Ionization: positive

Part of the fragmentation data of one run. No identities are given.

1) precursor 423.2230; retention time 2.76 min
strong (>30%): 259.104 423.226
medium (5-30%): 110.076 111.081 123.119 136.057 175.073 187.073 213.079 215.081 215.106 257.131 260.089 278.044 327.162 408.234
weak (<5%): 83.052 95.090 138.005 155.072 202.102 257.111

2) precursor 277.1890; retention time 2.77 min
strong (>30%): 179.113 235.177
medium (5-30%): 91.057 95.053 107.053 117.072 123.048 131.090 133.916 149.912 150.919 180.118 217.165 219.145 236.179
weak (<5%): 105.074 119.088 129.076 133.106 135.087 163.081 167.924

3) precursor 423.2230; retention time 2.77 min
strong (>30%): 259.102 423.228
medium (5-30%): 95.089 105.090 149.067 175.080 213.101 215.074 257.124 260.096 260.112 309.155 323.862 407.225
weak (<5%): 85.028 134.079 163.033 187.075 190.057 202.097 245.104 258.089

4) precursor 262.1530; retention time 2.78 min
strong (>30%): 246.119 247.126
medium (5-30%): 146.101 186.097 187.103 203.136 232.103 262.152
weak (<5%): 131.082 145.072 145.094 160.121 172.080 173.087 174.099 188.111 202.130 204.142 205.081 206.087 219.100 248.128

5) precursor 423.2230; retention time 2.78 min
strong (>30%): 259.099 423.224
medium (5-30%): 107.056 110.075 121.022 121.115 148.054 163.042 215.110 216.113 225.094 253.023 284.183 299.166 327.171 347.806
weak (<5%): 82.076 157.070 186.103 198.099 243.110 259.126

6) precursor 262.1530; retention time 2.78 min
strong (>30%): 246.119 247.126
medium (5-30%): 186.097 187.106 202.129 203.135 232.103 262.151
weak (<5%): 106.071 115.058 145.094 146.071 146.101 147.077 160.081 172.082 173.090 188.109 204.141 205.076 206.087 248.127

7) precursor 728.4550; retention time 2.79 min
strong (>30%): 115.091 226.124
medium (5-30%): 124.118 136.079 169.138 196.149 197.135 198.129 199.188 203.110 208.111 224.143 227.123 231.105 243.117 249.169 268.271 339.210 370.301 473.290 570.334 657.432

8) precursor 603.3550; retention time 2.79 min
strong (>30%): 288.165 380.228
medium (5-30%): 204.106 330.178 378.242 381.230 511.284 512.294 585.337 603.351
weak (<5%): 131.087 132.048 205.111 255.117 289.172 392.083 422.233 423.248 467.291 490.003 493.281 559.379

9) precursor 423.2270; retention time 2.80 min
strong (>30%): 259.103 423.224
medium (5-30%): 77.047 103.056 121.105 172.096 181.108 241.083 243.112 257.132 259.130 260.104 273.114 283.132 295.161 306.084 327.170 349.831
weak (<5%): 162.070 195.126 243.140 259.221

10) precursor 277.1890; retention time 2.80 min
strong (>30%): 179.112 235.176
medium (5-30%): 91.055 95.055 107.054 117.074 123.048 129.073 131.090 132.909 133.915 141.072 147.088 149.912 150.921 151.924 157.101 159.096 167.919 217.163 219.143 236.184

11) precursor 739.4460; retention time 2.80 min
strong (>30%): 84.048 102.059 115.091 545.354
medium (5-30%): 70.071 86.100 97.079 103.064 130.062 136.081 226.126 268.275 347.178 370.303 432.267 523.783 532.784 534.366 546.363 695.306 708.418 709.415

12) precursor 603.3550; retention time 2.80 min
strong (>30%): 380.229
medium (5-30%): 204.106 286.188 288.165 330.182 378.260 381.234 511.283 603.361
weak (<5%): 111.030 119.088 159.082 172.083 205.106 289.169 422.227 449.275 512.284 541.353 559.372 585.344 586.369

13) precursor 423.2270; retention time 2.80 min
strong (>30%): 259.102 423.222
medium (5-30%): 131.094 145.048 145.114 148.051 149.057 161.061 163.042 166.084 185.127 200.912 206.100 209.102 223.120 233.136 283.175 298.822 311.179 347.825 365.836 389.197

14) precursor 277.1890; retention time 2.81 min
strong (>30%): 132.908 133.917 149.912 150.920 179.112 235.176
medium (5-30%): 91.060 105.072 113.963 119.092 127.062 151.931 159.122 161.102 163.084 167.921 180.115 189.137 201.058 217.163 220.147 236.178

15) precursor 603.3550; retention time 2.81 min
strong (>30%): 380.230
medium (5-30%): 204.104 288.165 330.175 381.231 422.234 511.287 585.354 603.359
weak (<5%): 110.072 132.047 164.117 216.108 246.119 286.178 289.163 326.148 331.184 378.253 382.238 439.267 493.291

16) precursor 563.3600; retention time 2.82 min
strong (>30%): 91.059 94.070 105.074 121.070 128.065 131.090 136.115 143.090 145.104 157.107 169.106 171.119 174.099 181.108 182.121 183.124 195.123 200.113 209.139 223.151 233.138 251.149

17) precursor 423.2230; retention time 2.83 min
strong (>30%): 259.101 423.224
medium (5-30%): 81.056 119.091 145.057 166.990 170.103 175.075 187.223 241.128 244.102 257.123 265.163 283.172 291.003 330.843 347.820 349.830 368.330 372.238 388.137 405.212

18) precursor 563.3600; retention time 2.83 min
strong (>30%): 91.057 94.069 105.074 108.085 119.089 122.063 129.074 131.091 136.115 143.092 145.104 157.107 172.122 181.107 182.123 193.105 195.124 198.098 200.115 209.139 223.154 251.148

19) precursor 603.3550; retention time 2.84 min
strong (>30%): 288.164 380.229
medium (5-30%): 159.090 204.107 286.185 330.179 379.244 381.236 422.250 585.346 603.354
weak (<5%): 128.067 164.112 195.087 203.097 335.143 366.174 382.250 394.242 396.257 511.304 541.358

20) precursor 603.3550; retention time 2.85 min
strong (>30%): 288.163 380.231
medium (5-30%): 110.076 164.112 204.107 205.108 266.165 289.165 331.173 378.250 381.236 422.242 511.292 603.358
weak (<5%): 171.125 177.115 287.198 330.170 330.184 353.233 397.237 493.278

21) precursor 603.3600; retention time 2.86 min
strong (>30%): 288.166 380.229
medium (5-30%): 110.077 129.073 204.105 354.175 381.227 511.289 512.301 603.353
weak (<5%): 164.115 197.135 270.151 289.175 308.163 330.187 347.212 379.246 382.224 422.238 585.356 586.330

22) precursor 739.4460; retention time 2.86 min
strong (>30%): 84.049 102.060 115.091 226.129
medium (5-30%): 70.068 85.053 86.099 136.078 268.271 370.305 432.267 446.282 518.283 518.791 534.366 535.343 545.354 547.361 609.357 610.371 694.361 713.336

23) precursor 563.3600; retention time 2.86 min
strong (>30%): 105.073 119.094 122.064 131.091 143.089 145.108 162.096 174.100 179.094 180.103 181.107 182.120 186.100 194.114 209.134 223.154 272.134
medium (5-30%): 128.067 130.084 142.081 160.085 234.125

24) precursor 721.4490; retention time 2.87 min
strong (>30%): 70.069 84.048 102.058 115.092 141.104 226.126 231.103
medium (5-30%): 86.101 101.074 112.077 130.048 136.083 196.148 241.093 294.193 297.163 305.188 441.249 474.331 557.309 570.332 636.429

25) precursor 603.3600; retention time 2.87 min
strong (>30%): 288.166 380.226
medium (5-30%): 110.075 204.105 235.119 381.230 511.291 512.302
weak (<5%): 131.090 152.076 155.081 244.105 289.157 314.182 331.184 371.007 422.242 423.258 471.251 472.259 473.301 585.354

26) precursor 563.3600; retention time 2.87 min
strong (>30%): 91.059 93.075 105.073 119.090 128.068 129.075 131.090 143.092 145.105 157.106 160.083 169.107 171.123 174.096 179.092 180.116 181.107 182.123 194.121 223.156 272.138 336.158

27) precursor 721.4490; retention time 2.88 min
strong (>30%): 102.060 115.092 226.124
medium (5-30%): 84.048 85.050 86.101 181.109 197.094 231.109 243.152 249.165 265.125 265.265 274.185 276.177 282.285 488.287 508.296 514.311 581.333 586.347 698.383

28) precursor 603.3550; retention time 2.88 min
strong (>30%): 288.169 380.228
medium (5-30%): 93.074 110.075 156.081 164.109 180.094 204.107 286.176 294.155 379.248 381.235 382.238 422.252 511.295 603.360
weak (<5%): 253.134 289.168 423.244 541.339 557.344 586.356

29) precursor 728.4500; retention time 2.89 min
strong (>30%): 70.070 84.049 86.100 102.058 115.089 226.128
medium (5-30%): 85.024 97.074 136.079 170.141 183.116 198.133 203.110 208.114 231.100 249.165 268.267 339.207 374.174 507.261 588.313 597.323

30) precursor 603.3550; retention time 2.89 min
strong (>30%): 380.231
medium (5-30%): 110.076 131.166 150.055 204.108 209.141 220.139 235.132 288.163 288.179 289.169 330.177 367.186 378.254 381.231 382.242 383.254 422.238 511.294 512.287 585.338 603.352
